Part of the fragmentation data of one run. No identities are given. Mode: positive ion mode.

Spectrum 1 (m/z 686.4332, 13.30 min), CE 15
681.168: 1.000
653.515: 0.994
657.952: 0.894
658.388: 0.881
664.845: 0.863
656.945: 0.787
539.137: 0.781
684.412: 0.731
670.230: 0.675
513.661: 0.650

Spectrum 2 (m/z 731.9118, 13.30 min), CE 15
719.631: 1.000
711.810: 0.991
718.774: 0.962
683.789: 0.903
719.345: 0.865
725.945: 0.734
717.855: 0.717
706.353: 0.692
716.909: 0.675
727.084: 0.671

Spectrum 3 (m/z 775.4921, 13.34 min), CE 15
767.593: 1.000
735.567: 0.695
754.571: 0.604
758.544: 0.499
751.906: 0.482
747.962: 0.473
723.170: 0.453
770.490: 0.453
775.481: 0.445
766.695: 0.431

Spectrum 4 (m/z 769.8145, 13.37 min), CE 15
745.179: 1.000
747.687: 0.656
750.636: 0.647
766.085: 0.581
122.926: 0.566
751.428: 0.520
707.005: 0.511
764.802: 0.506
743.230: 0.503
760.755: 0.500

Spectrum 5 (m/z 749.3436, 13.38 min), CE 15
122.924: 1.000
744.249: 0.868
742.903: 0.773
741.562: 0.731
662.572: 0.728
741.460: 0.708
258.897: 0.653
743.016: 0.621
739.540: 0.591
725.651: 0.564

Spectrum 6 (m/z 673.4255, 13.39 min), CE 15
673.432: 1.000
656.007: 0.525
663.922: 0.514
650.078: 0.474
669.723: 0.414
670.040: 0.401
628.057: 0.384
617.237: 0.372
667.965: 0.359
669.164: 0.343

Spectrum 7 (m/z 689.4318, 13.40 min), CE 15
683.117: 1.000
621.883: 0.981
676.340: 0.765
672.784: 0.742
652.429: 0.731
666.031: 0.731
683.092: 0.731
665.131: 0.729
523.335: 0.709
526.319: 0.709

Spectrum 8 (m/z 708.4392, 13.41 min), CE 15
708.442: 1.000
697.425: 0.475
696.714: 0.474
686.503: 0.420
699.665: 0.402
706.764: 0.390
689.437: 0.368
601.877: 0.360
636.397: 0.354
704.079: 0.336

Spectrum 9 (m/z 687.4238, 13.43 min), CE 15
687.419: 1.000
670.935: 0.327
681.427: 0.325
683.420: 0.320
681.413: 0.320
679.937: 0.294
89.060: 0.269
475.295: 0.263
646.898: 0.259
684.426: 0.259

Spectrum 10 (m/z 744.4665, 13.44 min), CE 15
744.467: 1.000
89.059: 0.709
740.358: 0.546
133.085: 0.521
738.649: 0.463
411.239: 0.458
741.775: 0.446
739.463: 0.424
737.457: 0.410
738.364: 0.401

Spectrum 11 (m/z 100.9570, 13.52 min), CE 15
94.573: 1.000
92.321: 0.479
54.754: 0.193
78.167: 0.166
56.950: 0.165
71.948: 0.160
73.531: 0.148
59.242: 0.143
79.556: 0.118

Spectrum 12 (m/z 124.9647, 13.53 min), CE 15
64.289: 1.000
63.432: 0.710
110.514: 0.613
53.341: 0.548
95.621: 0.516
94.000: 0.451
109.745: 0.451

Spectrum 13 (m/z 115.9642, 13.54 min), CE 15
95.632: 1.000
110.860: 0.333
106.389: 0.148
110.086: 0.130

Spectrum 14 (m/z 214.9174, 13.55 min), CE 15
133.929: 1.000
107.945: 0.294
131.929: 0.192
174.863: 0.179
92.928: 0.167
92.903: 0.154
90.904: 0.141
93.972: 0.141
124.899: 0.141
101.941: 0.115

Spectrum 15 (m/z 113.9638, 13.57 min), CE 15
81.925: 1.000
63.955: 0.778
73.946: 0.675
71.963: 0.540
53.085: 0.500
101.093: 0.468
59.027: 0.333
51.946: 0.310
88.872: 0.286
105.974: 0.270

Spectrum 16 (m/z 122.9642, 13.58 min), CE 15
89.644: 1.000
106.797: 0.833
120.976: 0.833

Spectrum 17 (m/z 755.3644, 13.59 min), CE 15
739.279: 1.000
184.076: 0.816
737.043: 0.547
730.855: 0.426
129.102: 0.368
741.110: 0.358
661.852: 0.353
695.569: 0.326
731.127: 0.305
722.105: 0.300

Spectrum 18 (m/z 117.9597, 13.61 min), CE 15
60.277: 1.000
92.465: 0.978
84.056: 0.856

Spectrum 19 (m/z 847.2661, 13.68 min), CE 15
703.764: 1.000
351.167: 0.820
474.143: 0.787
606.737: 0.656
721.638: 0.639
330.128: 0.623
821.077: 0.606
717.265: 0.558
202.086: 0.508
841.806: 0.492

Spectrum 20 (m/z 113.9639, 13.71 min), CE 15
66.937: 1.000
75.034: 0.932
76.907: 0.818
99.946: 0.682
105.944: 0.682
110.858: 0.682
98.918: 0.568
67.946: 0.545
68.072: 0.545
51.956: 0.432

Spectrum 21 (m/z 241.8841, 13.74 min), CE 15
181.915: 1.000
172.861: 0.539
72.938: 0.510
144.908: 0.398
112.956: 0.392
178.935: 0.382
192.892: 0.373
200.941: 0.353
215.786: 0.343
138.879: 0.333

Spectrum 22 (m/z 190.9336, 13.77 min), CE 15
182.018: 1.000
135.040: 0.308
183.957: 0.295
188.062: 0.289
111.970: 0.250
150.913: 0.231
108.011: 0.199
186.070: 0.199
160.827: 0.173
117.042: 0.167

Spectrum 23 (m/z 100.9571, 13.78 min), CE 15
88.817: 1.000
85.493: 0.759
52.380: 0.741
62.072: 0.352
57.544: 0.296
68.257: 0.296
52.435: 0.278

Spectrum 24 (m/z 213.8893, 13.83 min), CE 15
131.930: 1.000
134.898: 0.727
96.964: 0.553
96.959: 0.550
132.933: 0.423
116.051: 0.380
150.913: 0.369
97.967: 0.358
114.972: 0.358
132.140: 0.314

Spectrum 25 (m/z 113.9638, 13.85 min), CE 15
94.924: 1.000
82.899: 0.921
101.065: 0.704
67.915: 0.516
71.926: 0.500
106.877: 0.447
93.026: 0.421
83.119: 0.368
99.098: 0.368

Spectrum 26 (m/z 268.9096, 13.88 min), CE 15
194.879: 1.000
205.883: 0.865
132.904: 0.636
210.879: 0.508
184.863: 0.500
192.872: 0.500
139.866: 0.479
127.864: 0.417
174.901: 0.396
207.884: 0.385

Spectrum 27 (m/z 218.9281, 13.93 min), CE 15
138.963: 1.000
136.932: 0.986
145.063: 0.800
161.096: 0.743
140.957: 0.686
177.049: 0.471
121.949: 0.428
168.924: 0.386
121.958: 0.371
72.938: 0.329

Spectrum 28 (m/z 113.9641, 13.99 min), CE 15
110.787: 1.000
71.763: 0.764
106.132: 0.745
109.544: 0.618
109.763: 0.473
64.475: 0.455
54.756: 0.450
58.738: 0.418
96.954: 0.418
88.437: 0.336

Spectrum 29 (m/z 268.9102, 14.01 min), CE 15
155.859: 1.000
229.891: 0.766
150.915: 0.760
205.856: 0.530
158.887: 0.516
175.890: 0.516
217.845: 0.500
190.878: 0.453
210.882: 0.453
149.909: 0.438

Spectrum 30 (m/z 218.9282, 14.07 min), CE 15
133.910: 1.000
132.901: 0.431
151.921: 0.372
204.086: 0.306
192.954: 0.241
154.078: 0.226
136.924: 0.205
133.915: 0.170
150.918: 0.168
165.066: 0.146

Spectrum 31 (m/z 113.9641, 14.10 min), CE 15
110.851: 1.000
83.920: 0.957
61.932: 0.696
74.961: 0.696

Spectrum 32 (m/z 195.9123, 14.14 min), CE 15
138.960: 1.000
111.065: 0.867
74.937: 0.778
96.961: 0.733
133.925: 0.600
138.951: 0.600
122.952: 0.489
97.969: 0.467
116.963: 0.444
167.868: 0.422

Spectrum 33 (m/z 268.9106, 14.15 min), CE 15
192.869: 1.000
210.881: 0.693
223.919: 0.505
191.938: 0.456
240.186: 0.426
128.871: 0.416
180.917: 0.406
171.936: 0.356
137.963: 0.346
216.798: 0.317

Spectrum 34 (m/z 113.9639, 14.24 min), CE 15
69.958: 1.000
75.951: 0.870
100.108: 0.781
106.987: 0.683
85.932: 0.625
90.101: 0.594
66.092: 0.562

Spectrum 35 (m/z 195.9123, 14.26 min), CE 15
113.963: 1.000
152.906: 0.593
121.079: 0.542
72.939: 0.525
117.960: 0.475
147.913: 0.475
122.968: 0.458
112.957: 0.390
122.950: 0.390
109.957: 0.386

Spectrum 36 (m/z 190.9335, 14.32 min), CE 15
150.915: 1.000
142.911: 0.513
132.904: 0.409
113.984: 0.391
76.096: 0.383
134.896: 0.377
189.104: 0.374
123.088: 0.348
183.125: 0.322
77.043: 0.287

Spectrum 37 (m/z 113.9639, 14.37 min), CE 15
101.293: 1.000
63.166: 0.878
77.670: 0.818
89.294: 0.788
102.961: 0.691
87.227: 0.689
67.482: 0.681
53.510: 0.636
56.638: 0.576
70.737: 0.545

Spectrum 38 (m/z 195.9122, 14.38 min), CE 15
150.914: 1.000
113.963: 0.708
137.961: 0.634
76.046: 0.610
193.868: 0.415
111.971: 0.366
72.936: 0.362

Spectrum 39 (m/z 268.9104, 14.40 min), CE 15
210.886: 1.000
82.064: 0.311
163.932: 0.260
133.904: 0.244
216.918: 0.244
150.913: 0.234
192.868: 0.233
144.864: 0.208
265.805: 0.192
132.903: 0.187

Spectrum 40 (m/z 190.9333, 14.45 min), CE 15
139.994: 1.000
132.905: 0.687
184.843: 0.493
132.900: 0.454
102.054: 0.437
161.038: 0.392
175.921: 0.380
152.068: 0.366
134.893: 0.352
133.914: 0.338

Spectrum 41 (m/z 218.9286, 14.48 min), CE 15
151.923: 1.000
179.907: 0.562
149.929: 0.535
130.922: 0.435
117.072: 0.399
181.110: 0.326
136.919: 0.298
156.978: 0.236
116.952: 0.224
150.914: 0.190

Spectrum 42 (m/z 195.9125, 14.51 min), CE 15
115.104: 1.000
170.853: 0.937
138.950: 0.825
133.913: 0.803
136.099: 0.803
156.961: 0.669
87.124: 0.646
68.904: 0.625
138.964: 0.580
179.922: 0.580

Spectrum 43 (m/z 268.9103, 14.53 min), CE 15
155.861: 1.000
132.902: 0.848
210.879: 0.790
187.870: 0.600
198.938: 0.500
126.912: 0.410
184.941: 0.350
182.939: 0.340
192.870: 0.326
147.117: 0.320

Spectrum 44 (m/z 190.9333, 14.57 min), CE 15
132.903: 1.000
72.938: 0.979
186.202: 0.796
104.061: 0.755
134.095: 0.694
166.003: 0.694
168.926: 0.694
148.959: 0.510
154.089: 0.510
55.038: 0.490

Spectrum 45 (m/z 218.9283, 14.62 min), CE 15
132.905: 1.000
133.910: 0.789
177.049: 0.242
207.121: 0.242
136.926: 0.201
178.911: 0.164
149.909: 0.156
110.011: 0.148
144.073: 0.148
142.895: 0.133

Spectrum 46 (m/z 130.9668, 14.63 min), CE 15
113.962: 1.000

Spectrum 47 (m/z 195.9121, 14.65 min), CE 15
113.964: 1.000
120.954: 0.747
149.814: 0.736
117.935: 0.505
105.846: 0.483
160.975: 0.472
69.014: 0.385
93.956: 0.352
165.065: 0.341
171.097: 0.308

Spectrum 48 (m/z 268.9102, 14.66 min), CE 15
132.903: 1.000
228.898: 0.956
149.904: 0.838
210.888: 0.787
193.872: 0.721
159.926: 0.588
148.924: 0.587
209.933: 0.559
184.942: 0.500
165.900: 0.471

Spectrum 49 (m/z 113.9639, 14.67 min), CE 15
114.128: 1.000

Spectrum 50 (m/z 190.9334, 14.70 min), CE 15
132.903: 1.000
161.132: 0.612
123.848: 0.494
131.907: 0.459
135.044: 0.412
125.917: 0.400
148.894: 0.376
96.959: 0.341
116.931: 0.329
101.941: 0.302

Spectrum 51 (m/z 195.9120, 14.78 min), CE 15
120.956: 1.000
120.952: 0.887
59.047: 0.835
186.073: 0.835
137.987: 0.617
136.920: 0.599
192.040: 0.581
180.854: 0.562
132.903: 0.542
156.975: 0.490

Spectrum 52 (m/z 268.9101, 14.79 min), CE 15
254.974: 1.000
228.891: 0.915
237.908: 0.898
166.930: 0.746
139.867: 0.683
158.852: 0.508
96.963: 0.491
183.887: 0.475
204.898: 0.475
201.864: 0.458

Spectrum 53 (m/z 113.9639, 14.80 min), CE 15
113.494: 1.000

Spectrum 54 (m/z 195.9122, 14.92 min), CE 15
138.966: 1.000
169.807: 0.837
72.937: 0.790
165.823: 0.616
113.958: 0.604
89.869: 0.584
78.981: 0.533
120.956: 0.510
67.034: 0.474
150.913: 0.474

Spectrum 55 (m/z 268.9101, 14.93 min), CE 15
212.918: 1.000
211.879: 0.982
230.873: 0.891
192.915: 0.800
149.909: 0.727
189.868: 0.600
195.825: 0.600
230.889: 0.527
248.889: 0.527
198.868: 0.509

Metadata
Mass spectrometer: Waters SYNAPT G2-S
